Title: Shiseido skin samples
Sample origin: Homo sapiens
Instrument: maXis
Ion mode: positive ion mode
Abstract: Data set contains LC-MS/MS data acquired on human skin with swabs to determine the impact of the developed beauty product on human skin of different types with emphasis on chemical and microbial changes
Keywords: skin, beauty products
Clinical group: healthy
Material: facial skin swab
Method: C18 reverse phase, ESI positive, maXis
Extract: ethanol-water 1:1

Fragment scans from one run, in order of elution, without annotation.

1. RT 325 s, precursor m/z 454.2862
89.0600 137
103.0778 131
117.0927 197
118.0926 76
131.1082 75
132.1110 66
133.0863 166
147.1062 137
151.1021 74
161.1175 164
172.1125 75
177.1127 118
187.1151 80
191.0710 61
191.1263 228
209.1397 89
213.1040 82
223.1507 90
249.1558 73
253.9181 64
260.1632 64
269.1583 70
274.1910 80
284.1909 58
285.1683 74
295.2255 68
323.3469 79
331.1815 65
336.8704 63
372.7256 66
415.2613 60
422.0842 71
451.2872 64
451.7953 110
454.2834 999

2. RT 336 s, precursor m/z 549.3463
81.0300 52
89.0589 65
90.0611 42
103.0758 101
131.1110 124
133.0880 45
147.1020 67
161.1207 119
163.0921 43
171.0369 51
175.1302 42
177.1106 49
183.1016 103
224.1296 59
231.1619 44
232.1306 70
235.1678 45
238.1530 61
239.1522 42
274.1758 44
278.0955 42
329.1922 47
339.1974 43
357.2195 54
361.2247 68
371.2139 48
385.1966 68
403.2332 46
512.7875 43
524.8442 52
542.7892 57
546.3318 130
546.7979 47
546.8745 74
547.3682 87
549.3453 999

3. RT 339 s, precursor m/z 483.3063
81.0308 57
103.0751 118
117.0928 92
175.1348 62
199.1672 85
200.0976 39
207.0588 40
223.1339 36
227.1273 35
233.1795 39
239.1516 37
245.1602 52
252.9109 36
257.1284 45
305.1277 39
316.8521 40
329.2022 34
340.2328 39
345.1904 39
355.8978 36
420.8655 39
428.8549 46
463.3268 43
480.2853 53
480.5480 39
480.8016 62
481.2846 167
483.3048 999

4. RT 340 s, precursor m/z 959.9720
161.0736 145
301.1006 174
335.1487 176
365.1616 364
418.1591 165
419.1002 193
422.8321 145
451.1914 151
451.2837 143
537.2437 232
551.1246 131
583.7878 73
598.7445 134
599.2427 182
605.3900 168
631.3997 56
634.4540 48
635.5305 48
652.7845 134
654.4537 112
688.0387 76
752.5724 95
770.0323 81
787.3409 213
798.8806 174
827.3760 266
829.4382 148
833.6157 185
884.9565 162
901.9971 143
907.0410 134
954.5626 104
956.6674 143
957.6260 210
959.9700 999

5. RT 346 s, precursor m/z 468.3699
95.0525 136
112.1114 139
133.0847 119
140.1778 145
141.1163 122
161.1218 108
189.1063 132
198.9246 106
214.1445 239
249.1578 50
252.9041 141
260.1256 90
268.0414 144
274.9067 32
284.1464 103
309.9481 36
311.1917 88
311.2558 197
312.8655 132
321.8846 113
339.8889 86
369.8604 151
406.8200 63
413.4407 33
416.8371 160
422.1377 78
424.0008 92
430.8320 73
432.8349 35
441.8585 133
444.1585 104
446.1983 72
447.2365 164
448.8507 83
450.8764 96
468.3654 999

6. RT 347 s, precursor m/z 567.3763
87.0643 164
89.0594 739
103.0756 575
117.0920 999
131.1066 252
132.1111 207
136.0795 177
147.1015 422
155.0997 161
161.1185 200
175.0900 125
177.1119 350
179.1142 122
187.1340 134
189.1617 144
205.1411 300
223.1385 227
235.1678 115
238.1318 118
245.1540 142
252.1682 133
253.1722 183
257.1398 142
271.1505 125
281.1904 138
303.8236 120
308.3411 134
346.9026 131
367.8739 133
382.2796 162
470.8156 138
475.3078 122
510.2906 122
511.1187 125
549.8029 275
565.3295 137

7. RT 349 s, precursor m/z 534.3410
81.0724 35
89.0580 62
103.0757 53
117.0891 115
123.1188 35
131.1084 46
133.0872 71
147.1028 59
149.1294 35
161.1188 86
172.1055 69
177.1120 40
205.1451 54
209.1301 30
225.1843 44
237.1681 43
244.0916 32
281.1932 39
334.1196 35
351.2360 30
359.1751 39
391.2305 41
422.8111 32
449.8184 31
518.2936 47
531.3405 52
531.8364 68
532.3614 82
534.3378 999

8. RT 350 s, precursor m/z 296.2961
103.0646 74
159.0924 74
211.0874 76
226.9510 34
239.2309 94
245.8575 83
254.0092 72
256.2351 41
266.9484 79
273.9219 60
278.2253 62
278.9063 46
288.0728 134
296.2965 999

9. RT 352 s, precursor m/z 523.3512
105.0878 297
107.0846 375
117.0891 999
129.0952 351
133.0859 375
143.1109 396
147.0990 423
175.0973 334
175.1377 532
191.1267 249
191.1519 344
225.1872 338
275.3425 409
279.1741 433
296.2380 331
305.2001 361
337.8808 317
339.2907 355
349.8750 310
380.8064 273
385.6723 338
387.2506 249
396.2005 351
417.2256 307
438.5067 501
440.3442 348
480.4930 464
493.0667 355
503.1115 317
505.9489 385
507.3570 423
507.4915 890
513.2729 283
520.8191 338
521.3074 256
521.6188 252

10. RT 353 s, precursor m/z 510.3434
100.0895 394
103.0769 999
104.1047 325
113.1321 398
117.0906 785
121.1092 368
131.1103 524
133.0941 429
135.1114 318
147.1018 884
148.1033 318
161.1184 597
205.1493 838
225.1857 620
230.1511 329
233.1396 352
235.9902 348
247.0810 364
279.1823 402
310.9151 333
332.9286 321
334.7104 436
335.0949 375
366.2470 314
369.2585 394
373.2202 341
414.7379 318
451.4887 337
453.7654 344
498.9807 509
507.5279 601
508.6009 429

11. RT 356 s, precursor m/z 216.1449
109.0990 350
144.0342 999
160.0301 438
162.0413 919
162.8167 357
180.0920 700
192.9830 693
200.0632 561
205.1365 613
211.2038 182

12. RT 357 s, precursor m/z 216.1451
144.0360 754
147.1174 639
162.0439 579
169.9765 482
180.0589 859
183.9515 999
203.2378 683
207.1505 210
211.1147 666
214.1285 885
216.1414 631

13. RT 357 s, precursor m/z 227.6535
85.0988 350
117.0547 855
160.0108 134
178.0164 659
180.0581 999
183.0166 618
203.0592 999
207.0495 741
226.1133 155

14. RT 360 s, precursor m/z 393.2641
149.0247 43
167.0284 74
168.0351 65
265.1466 59
291.8583 16
301.1676 52
307.1813 61
314.9045 43
319.2252 41
324.2224 36
329.9806 37
335.1931 57
343.2054 21
351.1598 55
352.9059 59
353.1950 45
356.1504 27
369.1404 31
377.1527 92
393.2645 999

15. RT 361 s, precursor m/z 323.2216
99.1124 14
101.0803 48
149.0968 55
177.1294 82
179.0963 62
224.9346 102
248.9419 61
253.1551 63
265.2855 70
320.9836 32
321.2460 43
323.2206 999

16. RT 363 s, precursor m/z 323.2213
209.1148 183
249.1096 175
277.1049 152
278.0969 222
281.6922 88
290.1682 194
295.1881 145
311.1877 152
317.1643 145
321.1378 173
321.2375 219
323.2183 999

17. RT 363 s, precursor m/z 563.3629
103.0763 214
117.0944 104
131.1096 78
133.0832 162
148.1119 53
177.1114 69
188.1013 65
205.1427 73
227.2045 120
233.0640 53
252.1563 101
271.1493 55
277.0941 60
293.1760 71
294.2432 192
299.1902 60
309.2819 159
361.2059 55
365.1468 59
390.8701 62
392.9153 52
438.4984 59
445.3288 54
467.1062 59
474.9343 59
493.7692 64
516.3210 64
550.5208 62
551.3314 111
560.3819 147
560.8748 165
561.3322 68
561.3646 57
561.8466 55
563.3586 999

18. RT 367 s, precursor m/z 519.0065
83.0882 268
103.0749 247
117.0920 837
145.0997 215
147.1015 234
155.0938 390
161.1181 611
172.1113 226
173.1313 226
177.1085 494
183.1847 213
197.0935 252
227.1998 688
228.2211 252
237.2422 337
257.1189 223
281.1864 255
292.1917 205
305.0488 306
353.2375 218
376.3066 255
411.8273 252
413.2813 236
424.8259 215
431.9799 383
475.7420 218
482.2473 250
498.9937 231
507.4628 292
507.5023 351
508.5164 279
509.0935 377
516.4066 999
516.8358 624
517.0488 236
517.3530 385

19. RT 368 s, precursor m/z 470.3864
140.1058 96
155.1003 119
173.0833 162
177.1570 85
183.1726 120
214.1406 126
227.2051 152
232.1561 99
242.1470 86
257.1862 50
271.0163 140
283.2261 84
284.1865 57
303.0907 62
313.2662 261
331.2206 67
338.2482 92
339.2774 137
344.9541 108
365.1314 85
395.2811 120
395.7307 47
410.1928 119
414.3008 81
416.2658 115
424.5211 119
424.8427 119
425.1985 91
436.8584 130
448.8474 71
459.8885 139
465.9998 84
467.2868 88
468.3643 79
470.3869 999

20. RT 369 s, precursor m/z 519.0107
89.0592 357
101.0597 416
117.0826 365
118.0967 409
147.1028 658
158.1149 333
175.1293 496
227.2023 785
241.1417 357
245.1461 341
277.2011 401
286.1345 381
299.8283 559
306.6756 405
311.1902 345
320.9632 480
321.9467 357
344.2176 329
374.2185 373
374.8083 405
420.8354 428
428.8414 405
452.6964 460
498.4776 741
498.9813 472
501.8165 393
507.3162 361
507.5173 734
507.6167 341
511.0116 401
515.9896 476
516.3087 476
516.4094 999
516.8348 349
517.3915 631
519.0057 662

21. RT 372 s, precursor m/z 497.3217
112.1070 231
132.0756 206
147.1001 227
149.1330 160
175.0921 136
227.1998 266
241.1387 180
266.8616 227
309.1227 178
309.2888 127
310.8068 321
324.9219 162
329.8975 204
340.9007 243
341.9341 127
357.2153 153
390.8481 247
429.3340 206
451.4852 289
452.7722 208
458.8077 157
466.8186 153
494.3128 150
495.3072 453
495.6798 282
495.7947 134
497.3210 999

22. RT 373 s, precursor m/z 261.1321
112.9911 89
228.9227 159
243.0496 97
261.1318 999

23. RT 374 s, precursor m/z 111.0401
79.0166 999
99.0147 562

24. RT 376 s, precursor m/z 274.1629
197.0887 322
201.0567 83
201.1822 272
205.7981 83
207.9340 396
227.1975 373
228.1081 230
230.9301 359
239.1287 433
244.2671 244
252.9974 400
257.1426 999
272.2480 474

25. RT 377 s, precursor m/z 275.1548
196.0093 119
196.1198 167
201.1836 112
203.9240 203
230.1180 220
231.1065 89
256.9611 87
257.1454 730
257.2109 44
258.1884 26
273.1925 148
275.1541 999

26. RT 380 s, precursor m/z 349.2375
215.0733 209
220.9278 172
234.1165 116
254.8696 167
261.2166 108
275.1591 103
287.6895 111
293.0479 51
305.1701 105
313.1970 91
313.3074 103
321.3788 133
326.8713 142
331.2202 170
336.4073 120
336.7058 197
347.3461 184
349.2360 999

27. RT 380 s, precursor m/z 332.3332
91.0557 570
205.1938 480
207.1541 532
223.2103 423
240.2689 999
241.2100 564
241.2662 288
242.2707 346
252.9129 429
253.7989 90
257.9008 557
295.1940 269
297.2394 455
299.2083 378
300.1838 487
330.2458 474

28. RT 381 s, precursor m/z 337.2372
117.0674 36
229.1242 107
337.2329 999

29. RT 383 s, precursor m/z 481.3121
89.0610 358
133.0829 243
135.1178 177
155.0943 113
166.0923 153
175.1305 168
177.1105 266
199.1059 142
212.0886 121
276.1548 134
283.1719 119
309.1647 114
309.2814 129
329.1883 195
332.8540 114
337.6713 214
338.1737 129
339.0963 116
383.1646 127
383.7819 139
412.2588 142
422.2469 116
423.3385 145
438.1918 160
442.9796 127
447.3184 119
461.4778 105
464.3393 158
479.2751 155
481.3060 999

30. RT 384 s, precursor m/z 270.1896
95.0888 249
125.1354 288
135.1147 76
172.1113 122
199.1640 142
201.1271 269
212.1447 237
212.9024 281
214.1584 435
215.1611 137
233.0248 252
242.9261 105
245.9693 88
251.2365 213
253.0725 49
253.2228 139
260.8583 120
270.1865 999

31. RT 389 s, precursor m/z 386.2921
102.0544 210
104.0570 53
110.9997 128
130.0498 652
143.0796 177
147.1039 115
148.0612 999
157.0903 173
202.0892 34
207.0487 125
239.2474 45
239.2982 86
245.1371 104
256.1180 159
260.9115 180
277.9826 101
294.8258 100
303.1867 103
303.8289 50
310.9132 132
324.3244 135
327.2624 160
349.2039 139
359.2099 61
362.8918 107
367.2091 28
368.2896 140
375.6734 62
377.2254 28
380.9388 65
381.9986 47
386.2975 703

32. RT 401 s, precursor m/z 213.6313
82.9774 137
97.0633 124
100.9948 107
101.0990 117
118.9997 129
121.1060 385
131.0016 449
131.1181 51
135.0444 110
137.1315 85
149.0117 421
150.0765 165
151.1509 178
167.0236 999
168.0243 149
169.1582 135
177.1001 168
185.0341 177
187.0373 104
187.9984 79
193.1120 180
193.2184 88
194.9533 25
202.1210 374
208.0127 168
211.0387 91

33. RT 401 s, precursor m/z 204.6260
94.0205 260
95.0909 138
111.0817 124
111.1149 171
112.9934 167
116.9817 155
121.0988 173
131.0021 138
134.9969 192
135.1150 138
149.0116 419
149.1396 155
161.0797 314
164.0336 208
167.0235 999
168.0262 182
193.1149 260
202.1218 173

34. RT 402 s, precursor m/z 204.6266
96.0898 164
97.0992 111
107.0832 164
111.0820 105
116.9876 148
131.0006 226
135.1152 163
137.1271 132
149.0133 654
149.1357 153
151.0059 100
167.0232 999
168.0205 158
184.1140 151
184.1798 60
193.1146 366
202.1211 472

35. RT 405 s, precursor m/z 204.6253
98.9745 206
100.9927 134
111.0948 189
112.9890 25
121.1023 141
123.1160 147
124.1178 103
131.0022 510
149.0128 999
153.1252 103
167.0220 653
169.1581 90
190.0405 139
193.9126 71
193.9337 50
198.1178 180
202.1227 567
203.1226 134

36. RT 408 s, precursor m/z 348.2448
85.1019 212
96.0876 259
121.1002 160
185.1291 254
193.0405 277
220.2073 288
223.0509 855
237.2190 685
255.2388 146
263.1954 178
292.1885 128
293.1794 348
294.1825 144
307.2076 207
308.1284 183
309.1725 178
326.8843 144
329.2018 277
329.2644 194
330.2657 207
330.8611 186
331.2983 149
333.2885 209
337.1964 191
348.2443 999

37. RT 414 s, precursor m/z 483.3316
89.0582 16
113.1417 13
133.0845 11
136.0941 14
177.1076 11
189.0406 15
199.1399 9
211.2046 18
239.1484 19
265.1617 13
269.2451 13
272.2733 20
277.0878 18
278.9071 13
283.1766 179
284.1743 41
295.2011 8
307.2527 10
311.3010 26
315.2784 19
323.3028 11
344.8214 13
382.3297 10
395.3394 10
424.3144 10
445.1902 13
453.2021 11
465.3810 72
466.3737 18
471.7875 9
475.0178 11
477.2230 12
478.3299 10
480.9154 10
481.3487 20
483.3286 999

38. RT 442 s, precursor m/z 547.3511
87.0495 16
132.0742 17
133.0862 21
166.0991 32
177.1105 33
191.1764 17
196.0873 24
240.1640 29
283.2648 249
284.2685 68
297.2769 24
321.1991 19
351.2477 17
368.2782 22
370.7888 19
371.3179 17
397.1995 18
424.7017 20
430.8536 16
485.3150 18
531.2796 28
537.3509 21
539.9343 22
544.8484 56
545.3610 24
545.4102 28
547.3454 999

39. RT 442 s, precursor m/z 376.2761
111.1169 296
121.0352 479
131.0014 204
143.1396 194
149.1312 299
185.1184 279
223.0500 170
238.0419 367
242.1313 452
259.2253 217
265.2507 584
266.2501 180
299.9134 156
321.1120 347
339.2207 999
339.2885 462
357.2272 180
357.3058 520
358.3040 92
367.1293 279
376.2764 958

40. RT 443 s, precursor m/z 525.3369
125.0925 37
133.0847 54
283.2627 581
284.2670 109
286.2712 29
290.0582 54
294.8512 45
312.2984 28
344.8877 57
368.1294 48
371.1601 35
397.2777 30
420.0971 33
421.2392 41
437.3608 54
469.9827 46
473.7452 28
484.2343 34
507.2687 29
508.3586 29
513.3331 38
514.3637 32
514.8698 48
523.3135 37
523.3580 223
525.3311 999
